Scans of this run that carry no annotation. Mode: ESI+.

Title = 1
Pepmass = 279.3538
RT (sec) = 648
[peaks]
105.0892 | 8; 107.0926 | 12; 109.1476 | 17; 121.0800 | 14; 123.1558 | 19; 133.0897 | 7; 135.0602 | 9; 147.0780 | 12; 149.0150 | 19; 151.1440 | 20
159.0743 | 10; 161.1187 | 12; 163.1031 | 21; 165.0804 | 24; 173.0908 | 26; 177.0523 | 18; 179.1445 | 11; 180.0247 | 14; 181.0566 | 7; 187.1195 | 17
189.1187 | 7; 191.0946 | 16; 208.9438 | 8; 223.0900 | 14; 243.1400 | 57; 244.1166 | 10; 261.1746 | 100; 262.1900 | 13

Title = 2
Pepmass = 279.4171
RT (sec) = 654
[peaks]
105.0434 | 10; 107.0221 | 11; 109.0953 | 13; 119.0869 | 12; 121.1403 | 17; 133.1612 | 22; 135.1357 | 23; 137.1346 | 35; 139.0849 | 11; 145.0806 | 18
149.0586 | 46; 151.0791 | 44; 152.9916 | 17; 159.1985 | 15; 161.1061 | 19; 163.0506 | 28; 173.0760 | 32; 180.0541 | 82; 183.0929 | 19; 187.1865 | 22
201.1404 | 10; 205.0574 | 13; 223.1135 | 15; 233.1986 | 26; 243.1922 | 66; 244.1613 | 16; 261.2005 | 100; 262.1762 | 26

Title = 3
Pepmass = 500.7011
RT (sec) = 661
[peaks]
236.1042 | 9; 335.1889 | 3; 337.1411 | 3; 359.1794 | 5; 419.1779 | 2; 421.2373 | 3; 481.3035 | 6; 482.3362 | 100; 483.3145 | 34; 484.2962 | 11
485.2792 | 21

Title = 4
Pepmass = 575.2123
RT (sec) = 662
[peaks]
313.0436 | 8; 314.0275 | 4; 481.0274 | 32; 482.0488 | 11; 483.0472 | 3; 495.0053 | 3; 497.0318 | 6; 498.0063 | 3; 499.0131 | 3; 511.0433 | 2
512.0740 | 2; 513.0238 | 10; 514.0779 | 4; 515.0313 | 2; 531.0791 | 7; 539.0056 | 100; 539.9866 | 36; 540.9908 | 9; 556.9901 | 87; 557.9917 | 27
558.9904 | 8

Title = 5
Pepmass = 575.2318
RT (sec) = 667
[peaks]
297.0195 | 2; 312.9772 | 6; 314.0081 | 2; 481.0273 | 19; 482.0199 | 6; 483.0373 | 2; 488.0814 | 2; 496.0485 | 3; 497.0335 | 3; 497.9601 | 2
499.0121 | 2; 513.0264 | 10; 514.0224 | 3; 531.0786 | 4; 532.0307 | 5; 538.9781 | 100; 540.0206 | 27; 541.0438 | 7; 556.9921 | 70; 557.9884 | 26
559.0496 | 7

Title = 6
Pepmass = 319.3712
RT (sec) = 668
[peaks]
122.9897 | 5; 131.0528 | 9; 133.1468 | 27; 151.1779 | 16; 161.9565 | 25; 175.0844 | 17; 187.1157 | 22; 190.0148 | 35; 191.0825 | 4; 207.1469 | 21
218.8969 | 30; 221.0107 | 30; 222.2715 | 5; 230.0533 | 23; 233.9905 | 11; 243.1160 | 8; 244.9281 | 19; 270.1157 | 31; 271.8638 | 6; 277.2038 | 14
290.0423 | 100; 299.9376 | 18; 301.1776 | 34; 303.0522 | 9; 312.1154 | 10

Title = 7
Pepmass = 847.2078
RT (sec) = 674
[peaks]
313.0059 | 13; 485.0449 | 5; 511.0287 | 28; 512.0166 | 11; 513.0062 | 12; 527.0468 | 5; 536.9920 | 6; 554.9891 | 7; 555.9987 | 6; 572.9926 | 9
585.0868 | 21; 586.0123 | 10; 735.0135 | 5; 753.0704 | 44; 754.0502 | 19; 769.0906 | 7; 780.0662 | 5; 785.0955 | 12; 786.0942 | 7; 787.0504 | 9
793.0743 | 7; 798.1293 | 6; 801.1147 | 8; 803.0715 | 5; 811.0947 | 97; 812.0803 | 43; 829.0630 | 100; 830.0612 | 48

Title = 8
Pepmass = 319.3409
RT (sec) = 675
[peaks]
107.0543 | 24; 159.8955 | 11; 161.9897 | 58; 163.1791 | 29; 171.0530 | 35; 175.1106 | 10; 179.1782 | 43; 185.1452 | 15; 189.9901 | 30; 191.1420 | 7
194.9907 | 35; 195.1810 | 29; 196.2092 | 48; 197.0847 | 21; 199.2094 | 59; 207.0845 | 17; 220.0214 | 37; 238.2728 | 95; 263.0535 | 26; 271.9593 | 18
274.2095 | 41; 276.2386 | 13; 288.3404 | 50; 290.0786 | 66; 300.2394 | 12; 301.1612 | 100; 302.0523 | 30; 302.2874 | 40

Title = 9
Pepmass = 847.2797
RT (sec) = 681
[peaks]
313.0221 | 7; 485.0624 | 5; 511.0198 | 20; 512.0786 | 6; 513.0227 | 6; 536.9517 | 6; 567.0172 | 5; 573.0153 | 8; 573.9908 | 5; 585.0283 | 20
586.1102 | 7; 753.0967 | 28; 754.0730 | 12; 767.0106 | 5; 769.0176 | 7; 785.0924 | 12; 786.0883 | 5; 793.0422 | 8; 798.0655 | 6; 801.0471 | 5
803.1302 | 5; 811.0748 | 71; 812.0626 | 32; 814.1314 | 5; 827.0933 | 7; 828.0850 | 10; 829.0815 | 100; 830.0840 | 37

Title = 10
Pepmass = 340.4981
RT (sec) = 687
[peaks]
111.0789 | 9; 119.1093 | 11; 121.1381 | 32; 123.1411 | 10; 133.1193 | 22; 135.1332 | 10; 137.1003 | 14; 142.1736 | 19; 147.0113 | 10; 149.0431 | 13
151.0670 | 13; 161.1621 | 32; 163.0902 | 14; 165.1008 | 17; 175.0958 | 16; 179.1429 | 17; 189.1093 | 17; 221.1876 | 21; 245.1676 | 63; 246.1925 | 18
262.2805 | 9; 263.1819 | 100; 264.2889 | 16; 280.2168 | 62; 298.2164 | 81; 299.2026 | 41; 304.2383 | 11; 322.2001 | 82

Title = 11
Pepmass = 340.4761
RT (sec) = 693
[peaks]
111.1053 | 10; 121.0424 | 13; 133.1578 | 13; 135.1044 | 10; 137.1654 | 11; 142.1545 | 9; 147.1266 | 16; 149.0985 | 13; 151.1082 | 9; 154.1014 | 15
161.1416 | 18; 163.1108 | 13; 165.1044 | 9; 175.1586 | 15; 179.0979 | 6; 181.1640 | 6; 189.1840 | 10; 245.1836 | 55; 246.2301 | 12; 262.2146 | 9
263.2272 | 76; 264.1406 | 12; 280.2435 | 83; 281.3261 | 14; 298.2403 | 100; 299.2913 | 15; 322.2347 | 70; 323.3152 | 10

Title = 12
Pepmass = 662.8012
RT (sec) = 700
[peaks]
218.0699 | 11; 219.0240 | 3; 236.0535 | 3; 336.1116 | 100; 337.1212 | 10; 338.0855 | 3; 354.1325 | 11; 448.1172 | 3; 449.1587 | 30; 450.1496 | 3
549.2105 | 89; 550.1664 | 25; 551.1967 | 7; 552.1509 | 2; 607.3295 | 2; 608.4259 | 3; 643.0590 | 3; 645.2345 | 3

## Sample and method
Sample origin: Fungi
Acquired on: amaZon X
Preparation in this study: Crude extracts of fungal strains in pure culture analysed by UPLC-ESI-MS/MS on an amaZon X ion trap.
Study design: Crude extracts of many fungal strains isolated from plant root endosphere were profiled by UPLC-ESI-MS/MS for chemotaxonomy. Each run is a different strain in pure culture.
Sample: material: crude extract of pure fungal culture; method: UPLC-ESI-MS/MS, amaZon X; setting: root endosphere isolate
Study: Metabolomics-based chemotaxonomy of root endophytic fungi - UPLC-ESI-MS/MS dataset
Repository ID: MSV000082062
